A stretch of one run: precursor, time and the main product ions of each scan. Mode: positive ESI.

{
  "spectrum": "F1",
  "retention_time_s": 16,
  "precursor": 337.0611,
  "peaks": [[132.002, 44], [138.052, 13], [146.018, 35], [175.044, 21], [178.007, 23], [203.076, 32], [204.023, 62], [233.050, 20], [279.056, 66], [337.061, 100]]
}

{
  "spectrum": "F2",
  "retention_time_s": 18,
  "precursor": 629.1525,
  "peaks": [[204.024, 2], [315.079, 11], [337.061, 100], [338.064, 13], [339.065, 2]]
}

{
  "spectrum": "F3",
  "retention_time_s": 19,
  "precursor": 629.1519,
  "peaks": [[204.023, 2], [279.057, 2], [293.097, 2], [315.079, 12], [337.062, 100], [338.065, 13], [339.062, 2]]
}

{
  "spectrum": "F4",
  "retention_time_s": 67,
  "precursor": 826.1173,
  "peaks": [[175.035, 7], [188.071, 46], [205.094, 20], [249.061, 13], [478.003, 5], [540.009, 5], [622.027, 100], [623.032, 13], [644.005, 5]]
}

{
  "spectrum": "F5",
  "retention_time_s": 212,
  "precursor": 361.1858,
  "peaks": [[136.114, 5], [137.097, 7], [154.122, 16], [247.083, 7], [361.183, 100]]
}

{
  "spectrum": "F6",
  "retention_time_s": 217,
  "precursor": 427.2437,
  "peaks": [[69.045, 10], [135.116, 5], [153.126, 6], [263.178, 14], [264.182, 9], [427.244, 100]]
}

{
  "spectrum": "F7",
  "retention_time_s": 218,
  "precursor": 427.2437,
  "peaks": [[69.046, 13], [135.116, 5], [153.123, 6], [263.176, 24], [427.242, 100]]
}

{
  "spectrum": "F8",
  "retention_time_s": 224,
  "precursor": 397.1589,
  "peaks": [[232.173, 2], [235.154, 2], [361.181, 7], [397.158, 100]]
}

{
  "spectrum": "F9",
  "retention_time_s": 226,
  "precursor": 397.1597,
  "peaks": [[361.183, 6], [397.160, 100]]
}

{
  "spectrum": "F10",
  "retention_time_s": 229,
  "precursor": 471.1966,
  "peaks": [[156.010, 4], [435.219, 19], [469.261, 4], [471.197, 100]]
}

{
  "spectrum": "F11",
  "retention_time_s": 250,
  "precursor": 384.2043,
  "peaks": [[382.180, 13], [384.203, 100]]
}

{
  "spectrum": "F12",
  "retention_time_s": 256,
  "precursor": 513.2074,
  "peaks": [[477.227, 11], [478.236, 7], [510.302, 5], [513.208, 100]]
}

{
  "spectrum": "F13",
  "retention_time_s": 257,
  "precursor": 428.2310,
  "peaks": [[89.061, 5], [177.112, 4], [277.091, 5], [321.048, 4], [428.230, 100]]
}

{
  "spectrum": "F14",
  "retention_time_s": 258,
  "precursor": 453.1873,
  "peaks": [[417.207, 7], [450.250, 4], [453.186, 100]]
}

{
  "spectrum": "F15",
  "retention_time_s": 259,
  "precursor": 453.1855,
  "peaks": [[288.202, 3], [417.205, 4], [436.265, 6], [450.245, 100], [450.745, 86], [451.247, 28], [453.188, 29]]
}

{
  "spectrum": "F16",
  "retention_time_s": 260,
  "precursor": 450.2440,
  "peaks": [[89.062, 4], [233.072, 4], [436.259, 4], [447.225, 6], [447.731, 4], [450.243, 100]]
}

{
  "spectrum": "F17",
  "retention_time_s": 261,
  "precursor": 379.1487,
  "peaks": [[274.182, 4], [343.174, 6], [379.149, 100]]
}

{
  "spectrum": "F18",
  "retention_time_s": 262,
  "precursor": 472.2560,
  "peaks": [[177.112, 4], [290.210, 5], [469.249, 4], [469.746, 5], [470.251, 3], [472.257, 100]]
}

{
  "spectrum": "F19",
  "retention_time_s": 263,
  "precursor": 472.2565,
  "peaks": [[452.275, 4], [469.245, 7], [470.256, 5], [472.254, 100]]
}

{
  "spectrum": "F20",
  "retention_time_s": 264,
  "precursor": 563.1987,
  "peaks": [[220.936, 4], [389.227, 14], [527.222, 11], [563.200, 100]]
}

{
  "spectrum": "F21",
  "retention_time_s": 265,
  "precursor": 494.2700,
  "peaks": [[133.084, 1], [218.100, 2], [332.224, 3], [491.159, 9], [491.262, 3], [492.161, 2], [492.302, 5], [494.269, 100]]
}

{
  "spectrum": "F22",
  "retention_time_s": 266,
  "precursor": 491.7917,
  "peaks": [[89.062, 4], [133.083, 3], [295.200, 2], [355.044, 4], [453.190, 7], [454.189, 3], [455.191, 3], [489.164, 100], [490.165, 16]]
}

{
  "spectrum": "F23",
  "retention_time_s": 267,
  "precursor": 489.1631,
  "peaks": [[209.078, 2], [333.060, 2], [355.041, 3], [385.049, 2], [453.189, 13], [454.192, 2], [455.186, 4], [462.200, 2], [489.163, 100]]
}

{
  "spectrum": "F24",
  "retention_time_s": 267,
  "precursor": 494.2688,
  "peaks": [[89.058, 11], [133.084, 9], [332.221, 16], [355.042, 11], [453.189, 11], [455.185, 14], [491.160, 100], [492.161, 47], [492.290, 9], [494.262, 15]]
}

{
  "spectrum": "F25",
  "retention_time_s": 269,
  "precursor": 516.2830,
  "peaks": [[140.064, 5], [355.042, 3], [513.272, 4], [513.776, 4], [514.321, 3], [516.281, 100]]
}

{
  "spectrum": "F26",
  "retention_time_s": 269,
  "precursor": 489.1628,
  "peaks": [[489.160, 100]]
}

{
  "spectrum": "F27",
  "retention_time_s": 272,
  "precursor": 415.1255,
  "peaks": [[379.149, 7], [415.125, 100]]
}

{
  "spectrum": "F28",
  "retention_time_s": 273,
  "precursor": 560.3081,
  "peaks": [[144.073, 2], [162.999, 2], [199.020, 2], [387.216, 8], [557.295, 2], [560.308, 100]]
}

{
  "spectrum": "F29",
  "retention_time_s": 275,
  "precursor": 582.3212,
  "peaks": [[579.316, 3], [582.322, 100]]
}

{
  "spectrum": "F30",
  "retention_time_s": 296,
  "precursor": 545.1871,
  "peaks": [[261.083, 4], [509.216, 17], [511.209, 9], [545.189, 100]]
}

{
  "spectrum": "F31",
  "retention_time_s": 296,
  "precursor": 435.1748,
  "peaks": [[136.918, 3], [274.212, 5], [290.212, 7], [308.215, 3], [399.199, 6], [418.259, 7], [435.175, 100]]
}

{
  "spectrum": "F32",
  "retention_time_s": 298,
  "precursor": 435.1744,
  "peaks": [[274.215, 6], [290.206, 6], [399.199, 6], [400.199, 4], [435.174, 100]]
}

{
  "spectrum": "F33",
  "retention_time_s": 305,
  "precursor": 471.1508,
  "peaks": [[142.938, 6], [164.919, 8], [426.194, 2], [435.174, 14], [437.175, 6], [471.151, 100]]
}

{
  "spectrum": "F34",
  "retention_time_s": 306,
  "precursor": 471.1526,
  "peaks": [[308.222, 4], [327.184, 3], [435.173, 10], [436.173, 4], [437.168, 5], [471.151, 100]]
}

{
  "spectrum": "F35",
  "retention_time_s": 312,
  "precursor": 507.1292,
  "peaks": [[435.186, 3], [471.157, 10], [473.147, 6], [507.129, 100]]
}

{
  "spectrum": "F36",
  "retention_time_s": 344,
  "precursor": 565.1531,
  "peaks": [[357.279, 5], [491.204, 5], [527.172, 12], [529.171, 6], [563.158, 100], [565.154, 82]]
}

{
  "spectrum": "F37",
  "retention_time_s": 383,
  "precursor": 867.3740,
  "peaks": [[437.194, 8], [438.195, 2], [453.168, 100], [454.171, 28], [455.172, 12]]
}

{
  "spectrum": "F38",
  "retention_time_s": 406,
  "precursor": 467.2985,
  "peaks": [[105.069, 4], [464.277, 4], [465.278, 18], [467.297, 100]]
}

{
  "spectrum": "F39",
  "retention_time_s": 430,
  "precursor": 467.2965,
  "peaks": [[465.243, 6], [465.280, 8], [467.300, 100]]
}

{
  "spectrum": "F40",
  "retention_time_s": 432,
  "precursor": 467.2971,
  "peaks": [[465.240, 6], [465.287, 12], [467.298, 100]]
}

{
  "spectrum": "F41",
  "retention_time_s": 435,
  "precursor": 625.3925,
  "peaks": [[393.973, 2], [455.989, 3], [475.995, 3], [477.991, 5], [540.005, 13], [541.005, 2], [558.016, 5], [622.029, 100], [623.031, 25], [625.393, 4]]
}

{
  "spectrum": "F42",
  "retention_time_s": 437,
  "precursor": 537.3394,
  "peaks": [[499.303, 5], [537.339, 100]]
}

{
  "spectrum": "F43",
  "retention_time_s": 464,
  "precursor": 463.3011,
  "peaks": [[82.945, 5], [165.090, 18], [343.218, 7], [415.172, 6], [463.304, 100]]
}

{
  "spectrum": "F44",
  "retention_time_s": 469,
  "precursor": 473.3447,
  "peaks": [[140.035, 12], [473.345, 100]]
}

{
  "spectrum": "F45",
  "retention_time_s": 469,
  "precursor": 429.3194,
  "peaks": [[311.297, 10], [340.224, 3], [355.215, 4], [429.319, 100]]
}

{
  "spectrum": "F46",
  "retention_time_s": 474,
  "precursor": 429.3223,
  "peaks": [[125.123, 4], [287.186, 4], [311.292, 10], [312.295, 3], [427.206, 4], [429.320, 100]]
}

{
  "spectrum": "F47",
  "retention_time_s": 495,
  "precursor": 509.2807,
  "peaks": [[227.100, 3], [339.250, 17], [453.215, 8], [454.222, 4], [489.346, 2], [507.320, 3], [507.371, 6], [509.281, 100]]
}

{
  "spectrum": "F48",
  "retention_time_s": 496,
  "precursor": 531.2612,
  "peaks": [[311.299, 1], [319.108, 2], [361.232, 2], [375.171, 1], [529.351, 2], [531.262, 100]]
}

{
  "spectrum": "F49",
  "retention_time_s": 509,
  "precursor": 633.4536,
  "peaks": [[519.264, 17], [633.454, 100]]
}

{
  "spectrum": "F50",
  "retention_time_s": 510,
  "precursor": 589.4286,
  "peaks": [[80.948, 3], [123.042, 2], [519.253, 2], [587.549, 33], [589.427, 100]]
}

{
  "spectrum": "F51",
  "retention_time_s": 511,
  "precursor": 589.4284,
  "peaks": [[519.262, 4], [587.452, 3], [587.546, 44], [589.427, 100]]
}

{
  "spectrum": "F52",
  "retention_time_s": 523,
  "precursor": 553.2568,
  "peaks": [[298.345, 6], [419.179, 4], [550.629, 100], [551.632, 53], [553.257, 78]]
}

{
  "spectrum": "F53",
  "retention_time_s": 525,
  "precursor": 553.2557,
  "peaks": [[298.347, 7], [419.180, 3], [550.629, 100], [551.356, 3], [551.633, 45], [553.258, 58]]
}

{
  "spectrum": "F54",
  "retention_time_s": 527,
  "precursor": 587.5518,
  "peaks": [[585.401, 11], [587.548, 100]]
}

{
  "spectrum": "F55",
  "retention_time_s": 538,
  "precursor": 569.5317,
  "peaks": [[99.061, 5], [117.036, 6], [310.307, 8], [311.311, 7], [317.249, 13], [535.342, 6], [551.519, 15], [552.522, 7], [567.392, 6], [569.533, 100]]
}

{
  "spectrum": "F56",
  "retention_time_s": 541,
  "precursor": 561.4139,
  "peaks": [[281.291, 6], [282.279, 30], [299.307, 7], [309.324, 9], [310.310, 33], [327.336, 9], [559.132, 100], [559.423, 34], [559.507, 6], [561.410, 23]]
}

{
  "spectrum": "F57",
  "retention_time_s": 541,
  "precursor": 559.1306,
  "peaks": [[80.948, 3], [301.210, 4], [387.259, 4], [559.131, 100]]
}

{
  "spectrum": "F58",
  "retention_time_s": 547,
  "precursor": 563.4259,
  "peaks": [[247.167, 12], [281.296, 17], [282.278, 100], [283.283, 14], [299.305, 15], [309.326, 17], [310.309, 81], [327.340, 18], [339.250, 76], [563.426, 20]]
}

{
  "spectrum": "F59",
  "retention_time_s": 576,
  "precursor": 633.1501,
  "peaks": [[225.049, 2], [283.051, 1], [283.259, 5], [286.011, 2], [299.066, 3], [355.065, 2], [356.070, 4], [357.068, 6], [631.459, 2], [633.149, 100]]
}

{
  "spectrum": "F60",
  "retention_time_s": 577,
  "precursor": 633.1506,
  "peaks": [[184.891, 9], [216.921, 4], [283.260, 8], [311.294, 4], [346.791, 5], [357.072, 5], [631.446, 4], [633.150, 100]]
}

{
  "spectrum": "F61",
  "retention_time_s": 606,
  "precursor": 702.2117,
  "peaks": [[223.064, 44], [285.008, 39], [299.058, 30], [341.020, 22], [355.069, 100], [356.072, 38], [357.067, 29], [359.028, 48], [371.101, 33], [429.088, 19]]
}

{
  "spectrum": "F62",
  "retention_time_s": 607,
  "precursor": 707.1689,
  "peaks": [[184.887, 2], [223.062, 3], [226.057, 2], [285.009, 2], [355.072, 3], [356.067, 4], [357.069, 2], [361.030, 2], [705.475, 2], [707.170, 100]]
}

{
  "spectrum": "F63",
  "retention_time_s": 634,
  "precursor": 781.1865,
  "peaks": [[223.060, 4], [299.064, 4], [355.070, 9], [356.072, 9], [357.067, 5], [358.070, 4], [359.059, 3], [361.026, 3], [373.093, 4], [781.187, 100]]
}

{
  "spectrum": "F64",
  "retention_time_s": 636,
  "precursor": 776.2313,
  "peaks": [[223.062, 24], [281.049, 22], [285.009, 22], [299.063, 43], [355.068, 100], [356.070, 31], [357.069, 21], [359.027, 47], [371.103, 23], [429.088, 26]]
}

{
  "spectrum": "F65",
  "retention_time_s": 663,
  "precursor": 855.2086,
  "peaks": [[190.903, 11], [355.070, 24], [356.070, 15], [357.070, 16], [371.105, 8], [372.098, 7], [373.099, 11], [429.090, 11], [430.087, 8], [855.204, 100]]
}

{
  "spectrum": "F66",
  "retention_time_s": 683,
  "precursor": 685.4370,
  "peaks": [[181.086, 13], [190.899, 6], [193.081, 5], [209.076, 7], [237.109, 9], [323.145, 5], [398.184, 5], [683.420, 6], [683.511, 5], [685.436, 100]]
}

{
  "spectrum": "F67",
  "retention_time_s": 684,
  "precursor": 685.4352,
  "peaks": [[64.979, 5], [123.041, 8], [151.073, 5], [195.099, 6], [235.125, 5], [323.151, 6], [569.393, 6], [683.356, 5], [683.404, 5], [685.438, 100]]
}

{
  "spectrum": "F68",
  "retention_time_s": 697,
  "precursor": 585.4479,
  "peaks": [[80.948, 7], [107.966, 7], [181.081, 10], [197.078, 10], [209.081, 6], [211.096, 6], [297.134, 5], [529.389, 8], [583.386, 5], [585.449, 100]]
}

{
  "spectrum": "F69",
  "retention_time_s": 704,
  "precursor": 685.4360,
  "peaks": [[123.041, 10], [179.067, 4], [209.078, 4], [253.140, 4], [329.154, 4], [341.155, 4], [683.443, 8], [683.556, 4], [683.621, 5], [685.435, 100]]
}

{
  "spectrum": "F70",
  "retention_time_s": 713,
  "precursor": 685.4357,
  "peaks": [[683.448, 1], [685.435, 100]]
}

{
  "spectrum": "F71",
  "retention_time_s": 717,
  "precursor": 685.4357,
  "peaks": [[685.435, 100]]
}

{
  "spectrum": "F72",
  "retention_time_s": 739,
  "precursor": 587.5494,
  "peaks": [[123.039, 8], [175.033, 7], [191.029, 6], [193.079, 7], [216.917, 11], [237.111, 6], [295.149, 6], [585.322, 8], [585.463, 8], [587.547, 100]]
}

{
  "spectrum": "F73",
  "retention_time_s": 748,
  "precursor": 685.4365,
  "peaks": [[107.969, 2], [123.041, 3], [158.963, 4], [193.081, 2], [237.112, 3], [255.124, 3], [309.124, 2], [683.454, 2], [683.633, 5], [685.436, 100]]
}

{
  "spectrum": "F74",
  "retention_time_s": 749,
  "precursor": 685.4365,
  "peaks": [[80.945, 2], [123.038, 2], [181.085, 3], [189.049, 3], [197.076, 3], [216.923, 3], [226.952, 2], [271.115, 2], [683.622, 3], [685.436, 100]]
}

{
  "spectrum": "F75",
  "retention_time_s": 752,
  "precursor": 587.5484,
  "peaks": [[123.040, 11], [158.965, 6], [165.088, 5], [181.085, 6], [195.100, 5], [197.075, 5], [211.092, 10], [585.329, 7], [585.537, 33], [587.549, 100]]
}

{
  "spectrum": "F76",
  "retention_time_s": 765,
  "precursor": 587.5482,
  "peaks": [[90.977, 10], [123.041, 7], [181.083, 5], [183.060, 8], [197.078, 8], [209.079, 6], [216.921, 9], [558.608, 7], [585.532, 9], [587.546, 100]]
}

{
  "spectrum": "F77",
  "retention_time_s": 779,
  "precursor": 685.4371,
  "peaks": [[80.945, 3], [123.042, 3], [158.962, 4], [179.065, 3], [181.083, 3], [216.922, 3], [226.950, 5], [267.121, 4], [683.430, 5], [685.437, 100]]
}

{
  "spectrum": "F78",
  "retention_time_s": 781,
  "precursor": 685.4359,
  "peaks": [[90.976, 5], [138.064, 3], [197.078, 4], [209.076, 5], [226.952, 5], [237.109, 4], [683.330, 3], [683.433, 4], [683.545, 3], [685.434, 100]]
}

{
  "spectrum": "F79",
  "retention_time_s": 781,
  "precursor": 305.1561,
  "peaks": [[80.947, 5], [91.054, 6], [167.994, 13], [303.138, 14], [303.181, 5], [305.157, 100]]
}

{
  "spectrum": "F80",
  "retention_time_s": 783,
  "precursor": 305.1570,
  "peaks": [[80.946, 4], [167.992, 10], [189.051, 4], [212.234, 4], [303.142, 23], [303.306, 4], [305.156, 100]]
}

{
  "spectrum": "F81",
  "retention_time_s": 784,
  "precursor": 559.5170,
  "peaks": [[123.039, 5], [138.065, 3], [158.964, 4], [177.088, 3], [184.884, 3], [211.096, 6], [223.096, 5], [237.108, 5], [557.303, 4], [559.518, 100]]
}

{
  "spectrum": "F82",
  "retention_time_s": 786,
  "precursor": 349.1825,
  "peaks": [[90.977, 6], [209.076, 4], [347.170, 11], [349.183, 100]]
}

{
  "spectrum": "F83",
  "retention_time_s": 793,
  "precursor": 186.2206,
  "peaks": [[98.960, 21], [100.956, 7], [114.956, 17], [116.971, 100], [117.977, 11], [118.967, 33], [119.971, 7], [126.967, 43], [128.962, 17], [148.960, 10]]
}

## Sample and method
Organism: Homo sapiens
Instrument: maXis
Preparation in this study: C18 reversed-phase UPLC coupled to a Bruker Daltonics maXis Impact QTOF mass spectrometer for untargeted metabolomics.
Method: C18 RP-UPLC, Bruker maXis Impact
Dataset: ONR Fecal match - ONR Plasma match
Tags: human feces, human plasma
